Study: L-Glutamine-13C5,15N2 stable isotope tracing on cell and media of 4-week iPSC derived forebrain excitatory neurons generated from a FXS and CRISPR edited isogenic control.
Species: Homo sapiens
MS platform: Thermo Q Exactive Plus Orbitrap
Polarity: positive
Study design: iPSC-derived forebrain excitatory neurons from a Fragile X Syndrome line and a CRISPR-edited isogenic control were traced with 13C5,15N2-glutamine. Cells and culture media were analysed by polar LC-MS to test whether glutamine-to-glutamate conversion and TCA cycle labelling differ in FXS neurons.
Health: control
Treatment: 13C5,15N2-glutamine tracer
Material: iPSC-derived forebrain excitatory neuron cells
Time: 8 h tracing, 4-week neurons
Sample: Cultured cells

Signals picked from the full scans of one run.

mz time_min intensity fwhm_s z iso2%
75.064 10.77 3.5e4 16 - -
284.197 10.79 2.6e5 25 1 -
164.128 10.79 1.3e5 23 - -
189.091 10.79 1.2e5 9 - -
405.913 10.79 1.1e5 12 - -
527.083 10.79 1.0e5 10 - -
214.099 10.79 9.7e4 20 - -
549.065 10.79 7.6e4 13 - -
281.920 10.79 7.6e4 13 - -
298.129 10.79 6.2e4 9 - -
470.881 10.79 5.5e4 7 - -
503.868 10.79 5.2e4 7 - -
424.945 10.79 5.2e4 9 - -
153.091 10.79 4.1e4 20 - -
168.069 10.79 4.0e4 25 - -
182.118 10.79 3.5e4 16 - -
182.081 10.79 3.4e4 25 - -
223.119 10.82 5.3e5 29 - -
244.024 10.82 2.5e5 17 - -
335.145 10.82 1.3e5 35 - -
140.038 10.82 1.3e5 16 - -
309.040 10.82 1.2e5 13 - -
382.837 10.82 9.9e4 13 - -
218.975 10.82 9.4e4 14 - -
158.913 10.82 9.3e4 19 - -
294.155 10.82 6.2e4 26 - -
319.133 10.82 4.7e4 19 - -
257.932 10.82 4.2e4 7 - -
232.170 10.82 4.0e4 36 - -
358.234 10.82 4.0e4 13 - -
200.201 10.82 3.1e4 9 - -
260.001 10.84 1.2e5 17 - -
212.085 10.84 9.1e4 19 - -
240.957 10.84 7.7e4 17 - -
246.021 10.84 4.9e4 14 - -
280.139 10.84 4.7e4 12 - -
135.117 10.84 3.8e4 10 - -
354.026 10.84 3.8e4 16 - -
215.158 10.84 3.5e4 19 - -
322.947 10.87 1.3e5 14 - -
177.091 10.87 4.9e4 14 - -
228.123 10.87 4.8e4 42 - -
150.066 10.87 3.8e4 32 - -
188.092 10.87 3.8e4 12 - -
164.921 10.89 4.4e5 12 - -
224.979 10.89 2.6e5 20 - -
353.155 10.89 1.8e5 30 - -
280.169 10.89 1.6e5 9 - -
223.945 10.89 1.4e5 10 - -
180.895 10.89 9.0e4 14 - -
429.115 10.89 8.7e4 19 - -
284.870 10.89 8.3e4 20 - -
222.911 10.89 7.6e4 9 - -
270.148 10.89 5.7e4 14 - -
239.923 10.89 5.3e4 9 - -
226.977 10.89 5.0e4 14 - -
135.067 10.89 4.5e4 55 - -
325.884 10.89 4.4e4 12 - -
212.128 10.89 4.3e4 9 - -
173.092 10.89 4.2e4 25 - -
175.123 10.89 4.2e4 33 - -
200.238 10.89 3.3e4 20 - -
273.145 10.92 1.5e5 19 - -
204.913 10.92 9.2e4 10 - -
451.097 10.92 9.0e4 10 - -
225.123 10.92 5.4e4 43 - -
281.164 10.92 4.7e4 7 - -
97.065 10.92 4.2e4 19 - -
375.137 10.92 4.0e4 20 - -
177.113 10.92 3.6e4 19 - -
159.157 10.92 3.5e4 9 - -
297.242 10.92 3.1e4 12 - -
520.253 10.94 6.9e4 10 - -
195.088 10.94 3.8e4 17 - -
145.170 10.94 3.5e4 16 - -
116.082 10.94 3.1e4 13 - -
146.118 10.94 3.0e4 10 - -
114.105 10.96 3.8e4 39 - -
133.076 10.96 3.8e4 17 - -
209.165 10.96 3.6e4 17 - -
194.154 10.96 3.5e4 28 - -
347.121 10.99 1.3e5 16 - -
87.045 10.99 4.4e4 22 - -
271.143 10.99 4.1e4 22 - -
353.129 11.01 2.1e5 26 - -
263.085 11.01 5.9e4 19 - -
182.024 11.01 5.1e4 78 - -
122.970 11.04 3.6e4 12 - -
212.128 11.04 3.2e4 9 - -
250.051 11.06 2.6e5 36 - -
178.059 11.06 1.1e5 55 - -
232.118 11.06 7.8e4 160 - -
220.925 11.06 6.8e4 93 - -
176.122 11.06 6.1e4 77 - -
191.180 11.06 5.1e4 19 - -
600.283 11.08 4.3e4 9 - -
167.107 11.08 4.1e4 33 - -
393.109 11.08 4.0e4 13 - -
188.092 11.08 3.2e4 7 - -
139.018 11.11 8.0e5 32 - -
203.007 11.11 9.4e4 87 - -
300.645 11.11 7.2e4 78 - -
122.097 11.11 6.6e4 137 - -
582.273 11.11 5.3e4 23 - -
98.080 11.11 4.1e4 20 - -
153.091 11.11 3.9e4 25 - -
195.138 11.11 3.7e4 22 - -
105.034 11.11 3.3e4 36 - -
209.190 11.11 3.3e4 16 - -
291.640 11.13 5.4e4 10 - -
160.901 11.13 4.5e4 22 - -
132.056 11.13 4.1e4 15 - -
133.086 11.13 2.7e4 12 - -
78.956 11.16 6.3e4 88 - -
178.036 11.16 4.8e4 88 - -
313.176 11.16 4.7e4 9 - -
133.076 11.16 4.5e4 10 - -
182.118 11.16 3.8e4 7 - -
314.269 11.16 3.6e4 19 - -
297.243 11.16 3.1e4 15 - -
189.123 11.18 4.1e4 30 - -
117.091 11.18 3.1e4 10 - -
260.072 11.23 7.1e4 62 - -
123.117 11.23 4.6e4 19 - -
221.074 11.23 4.5e4 90 - -
105.070 11.23 4.3e4 17 - -
235.081 11.23 4.2e4 23 - -
164.107 11.23 4.0e4 12 - -
140.959 11.23 3.8e4 33 - -
183.113 11.23 3.4e4 9 - -
121.973 11.23 3.2e4 19 - -
274.057 11.25 3.8e4 13 - -
186.912 11.28 4.6e4 75 - -
154.990 11.28 4.2e4 16 - -
279.102 11.28 3.9e4 30 - -
189.160 11.30 5.6e4 14 - -
200.165 11.30 4.0e4 19 - -
223.955 11.33 6.6e4 81 - -
218.955 11.33 4.6e4 33 - -
375.937 11.33 4.2e4 14 - -
150.066 11.33 3.5e4 9 - -
158.986 11.33 3.4e4 17 - -
113.060 11.33 3.3e4 19 - -
221.017 11.33 2.9e4 13 - -
212.165 11.35 3.5e4 35 - -
245.101 11.35 3.4e4 17 - -
536.165 11.35 3.1e4 22 - -
203.184 11.35 2.9e4 17 - -
114.105 11.35 2.8e4 6 - -
164.930 11.37 1.3e5 82 - -
266.080 11.37 4.1e4 38 - -
122.007 11.40 2.8e5 87 - -
142.948 11.40 1.5e5 80 - -
222.921 11.42 6.0e4 65 - -
177.113 11.42 4.0e4 28 - -
209.165 11.42 3.9e4 20 - -
209.154 11.42 3.8e4 29 - -
127.062 11.42 3.7e4 14 - -
135.117 11.42 3.6e4 17 - -
142.061 11.42 3.3e4 19 - -
200.041 11.42 3.0e4 9 - -
600.283 11.45 4.0e4 22 - -
280.984 11.45 3.9e4 10 - -
165.077 11.45 3.6e4 16 - -
170.081 11.45 3.5e4 13 - -
398.265 11.45 3.5e4 20 - -
192.138 11.45 3.3e4 12 - -
178.108 11.45 3.2e4 12 - -
225.196 11.47 3.0e4 16 - -
133.097 11.50 5.2e5 22 - -
429.279 11.50 3.7e4 28 - -
161.092 11.52 5.7e4 110 - -
127.123 11.52 4.8e4 70 - -
177.061 11.52 4.3e4 10 - -
111.044 11.52 4.0e4 42 - -
160.116 11.52 4.0e4 51 - -
154.990 11.52 3.8e4 41 - -
171.077 11.52 3.2e4 10 - -
160.965 11.52 2.9e4 9 - -
168.946 11.54 1.0e5 78 - -
145.934 11.54 4.5e4 68 - -
311.269 11.54 3.9e4 29 - -
272.186 11.54 3.6e4 29 - -
163.033 11.57 9.0e4 85 - -
201.973 11.57 6.6e4 85 - -
183.975 11.57 4.4e4 58 - -
184.920 11.57 4.1e4 46 - -
126.075 11.57 4.1e4 17 - -
188.092 11.59 3.7e4 10 - -
180.138 11.59 3.7e4 26 - -
166.123 11.62 4.8e4 51 - -
165.077 11.62 4.5e4 38 - -
155.093 11.62 3.8e4 7 - -
158.093 11.62 3.1e4 17 - -
147.113 11.64 7.3e5 49 - -
293.171 11.64 5.0e4 32 - -
122.970 11.64 4.0e4 45 - -
174.149 11.64 3.8e4 16 - -
181.109 11.64 3.8e4 20 - -
110.097 11.64 3.8e4 23 - -
